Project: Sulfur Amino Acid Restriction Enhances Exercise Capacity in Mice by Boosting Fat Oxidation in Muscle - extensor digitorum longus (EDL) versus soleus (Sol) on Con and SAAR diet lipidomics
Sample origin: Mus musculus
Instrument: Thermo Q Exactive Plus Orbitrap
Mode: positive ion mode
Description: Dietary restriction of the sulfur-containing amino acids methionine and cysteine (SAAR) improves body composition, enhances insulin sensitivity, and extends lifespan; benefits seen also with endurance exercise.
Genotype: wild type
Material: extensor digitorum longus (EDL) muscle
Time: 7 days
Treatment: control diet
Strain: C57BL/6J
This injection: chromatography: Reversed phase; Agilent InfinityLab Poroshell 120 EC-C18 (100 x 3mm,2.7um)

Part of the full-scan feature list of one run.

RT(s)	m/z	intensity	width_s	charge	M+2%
395	600.322	1.0e8	10	1	6
395	346.221	1.7e7	11	1	-
395	658.364	1.2e7	11	1	-
395	605.277	1.0e7	8	1	-
395	492.316	7.4e6	10	1	-
395	448.253	6.5e6	22	-	-
395	682.399	5.3e6	14	1	-
395	518.332	5.1e6	21	1	-
395	654.369	4.4e6	17	1	-
395	464.284	3.4e6	19	-	-
395	402.284	3.2e6	24	-	-
396	436.253	4.9e7	11	1	3
396	318.190	1.3e7	10	1	-
396	408.222	9.4e6	10	1	-
396	582.347	6.9e6	10	1	-
396	494.295	5.7e6	25	1	-
396	438.269	5.7e6	11	-	-
396	580.332	5.1e6	21	1	-
396	730.384	4.5e6	15	1	-
396	441.209	3.4e6	17	-	-
396	663.319	3.2e6	11	1	-
396	936.500	3.1e6	11	1	-
396	638.374	3.0e6	26	1	-
398	526.285	1.7e8	10	1	5
398	531.240	1.3e7	10	1	-
398	608.363	7.9e6	12	1	-
398	862.463	5.7e6	12	1	-
398	420.258	4.8e6	25	-	-
398	554.316	4.5e6	11	1	-
398	267.158	4.2e6	12	-	-
398	564.337	3.8e6	24	1	-
399	656.348	7.6e6	14	1	-
399	624.358	6.2e6	28	1	-
399	450.269	5.6e6	15	1	-
399	374.253	4.7e6	15	1	-
399	589.282	4.4e6	11	1	-
399	564.301	4.0e6	18	1	-
399	400.268	3.8e6	18	1	-
399	468.279	3.6e6	11	-	-
400	508.275	1.2e7	14	1	-
400	788.426	9.4e6	14	1	-
400	508.311	9.0e6	12	1	-
400	506.295	5.0e6	29	1	-
400	416.263	4.8e6	12	1	-
400	515.246	4.8e6	11	1	-
400	325.200	4.6e6	15	1	-
400	490.300	4.2e6	19	1	-
400	622.342	3.5e6	29	-	-
400	592.368	3.3e6	30	-	-
400	420.222	3.2e6	14	-	-
400	499.251	3.0e6	19	-	-
402	452.248	2.2e8	10	1	3
402	362.216	6.3e7	11	1	-
402	534.326	1.1e7	12	1	-
402	418.243	1.1e7	12	1	-
402	492.280	1.0e7	21	1	-
402	582.311	1.0e7	18	1	-
402	457.203	9.5e6	10	1	-
402	698.395	5.1e6	26	1	-
402	478.264	3.8e6	17	-	-
402	548.306	2.9e6	29	1	-
403	714.389	1.3e7	15	1	-
403	480.279	7.1e6	12	1	-
403	444.295	5.9e6	14	1	-
403	772.431	4.3e6	22	1	-
403	368.242	4.1e6	10	1	-
404	418.279	7.3e6	14	1	-
404	432.258	6.4e6	12	1	-
404	386.253	5.8e6	12	1	-
404	390.248	4.5e6	12	-	-
404	360.237	3.6e6	17	-	-
404	388.268	3.2e6	17	-	-
404	394.243	3.1e6	11	-	-
406	434.238	8.2e6	14	1	-
409	640.353	1.4e7	18	1	-
409	550.322	5.9e6	36	-	-
409	334.185	3.8e6	10	-	-
409	313.237	3.2e6	10	-	-
410	378.211	1.6e8	14	1	2
410	311.185	9.9e6	11	1	-
410	406.243	7.0e6	15	1	-
410	383.167	4.8e6	14	1	-
410	304.299	3.5e6	17	1	-
411	434.274	1.6e7	17	1	13
411	460.290	1.3e7	17	1	-
413	273.148	6.5e6	10	1	-
413	448.290	4.9e6	18	1	-
413	458.310	3.1e6	40	-	-
414	476.285	7.6e6	29	1	-
414	402.248	6.6e6	29	1	-
416	344.279	3.4e6	10	1	-
417	566.317	1.4e7	31	1	5
418	404.263	3.2e6	28	-	-
421	370.294	1.4e7	18	1	-
423	295.226	6.9e6	15	1	-
425	358.201	5.1e6	22	1	-
425	320.206	3.1e6	8	1	-
428	343.295	3.0e6	10	1	-
429	277.180	5.3e8	10	1	1
429	299.161	2.9e7	10	1	-
429	295.190	1.2e7	10	1	-
429	337.237	1.0e7	10	1	-
429	294.206	5.8e6	10	1	-
429	376.284	4.8e6	11	1	-
429	316.320	3.3e6	17	1	-
431	279.230	1.1e7	10	1	-
431	297.242	9.7e6	10	1	-
431	575.334	3.2e6	8	1	-
435	311.164	1.4e7	8	1	-
435	396.310	1.1e7	14	1	-
435	287.164	3.4e6	10	1	-
441	372.310	3.1e7	14	1	-
441	418.258	5.6e6	15	1	-
441	293.247	3.2e6	15	1	-
442	321.242	8.9e6	14	1	-
442	261.184	8.0e6	14	1	-
442	265.179	7.2e6	14	1	-
442	332.331	4.8e6	11	1	-
442	310.201	3.1e6	14	1	-
443	319.226	3.9e7	14	1	2
443	436.342	7.8e6	11	1	-
443	359.219	7.0e6	13	1	-
443	289.216	3.4e6	76	-	-
443	410.326	3.3e6	11	1	-
443	339.252	3.1e6	14	1	-
443	440.336	3.1e6	15	1	-
445	355.284	5.6e6	10	1	-
448	416.336	4.1e6	15	1	-
448	354.263	3.8e6	13	1	-
449	294.206	6.0e6	10	1	-
452	293.174	7.3e7	10	1	-
452	422.326	8.2e6	14	1	-
452	478.316	5.6e6	13	1	-
453	392.279	5.6e6	10	1	-
456	398.326	7.4e7	13	1	3
456	299.161	7.5e6	10	1	-
456	466.258	2.9e6	13	1	-
457	277.179	4.4e7	10	1	2
457	284.331	3.5e6	11	1	-
459	269.247	1.5e7	10	1	-
459	337.273	5.2e6	14	1	-
460	365.135	1.0e7	10	1	-
460	317.210	9.4e6	19	1	-
461	442.258	4.3e6	10	1	-
464	301.216	6.8e6	21	1	-
464	291.231	4.7e6	18	1	-
466	442.352	7.4e6	12	1	3
467	303.231	1.0e7	14	1	-
468	315.195	1.6e8	8	1	2
468	424.342	1.4e8	10	1	4
468	339.289	1.5e7	11	1	2
468	337.177	8.6e6	8	1	-
468	321.278	4.6e6	11	1	-
468	629.383	3.7e6	7	1	-
468	651.365	3.7e6	7	1	-
471	329.211	8.9e6	11	1	-
471	472.341	6.4e6	10	1	-
471	448.341	5.0e6	11	1	-
471	313.216	3.4e6	11	1	-
471	494.324	3.0e6	13	1	-
473	399.250	9.2e6	10	1	-
475	361.221	1.5e7	10	1	-
475	383.203	8.3e6	8	1	-
475	460.326	6.0e6	10	1	-
475	434.310	4.2e6	8	1	-
475	259.154	3.6e6	10	1	-
475	634.452	3.4e6	10	1	-
477	335.125	1.0e7	10	1	-
477	313.143	7.0e6	8	1	-
477	412.247	5.8e6	10	1	-
479	590.426	3.5e6	11	1	-
481	400.341	2.6e8	11	1	3
481	305.247	1.4e8	10	1	2
481	288.240	1.5e7	8	-	-
481	327.229	1.2e7	10	1	-
481	568.339	9.1e6	14	1	6
481	269.226	8.8e6	8	1	-
481	544.339	5.1e6	17	1	6
481	631.469	3.7e6	8	1	12
481	397.331	3.7e6	11	1	-
484	546.400	3.0e6	11	1	-
485	520.339	2.1e7	18	1	4
486	463.356	5.0e7	13	1	4
486	273.221	4.8e6	15	-	-
486	450.357	3.5e6	11	1	-
486	485.338	3.4e6	13	1	-
488	526.292	7.4e6	10	1	4
489	672.525	3.1e6	10	1	7
489	297.278	3.1e6	11	1	-
491	299.200	5.6e6	17	1	-
492	426.357	2.7e8	11	1	4
492	329.210	4.8e6	17	1	-
493	287.236	9.0e7	14	1	2
493	510.275	1.2e7	10	1	6
493	404.351	1.1e7	25	1	3
493	269.226	8.7e6	14	1	-
493	378.336	8.5e6	17	1	3
493	392.352	4.0e6	25	1	-
493	350.305	3.9e6	18	1	-
493	448.339	3.1e6	10	1	-
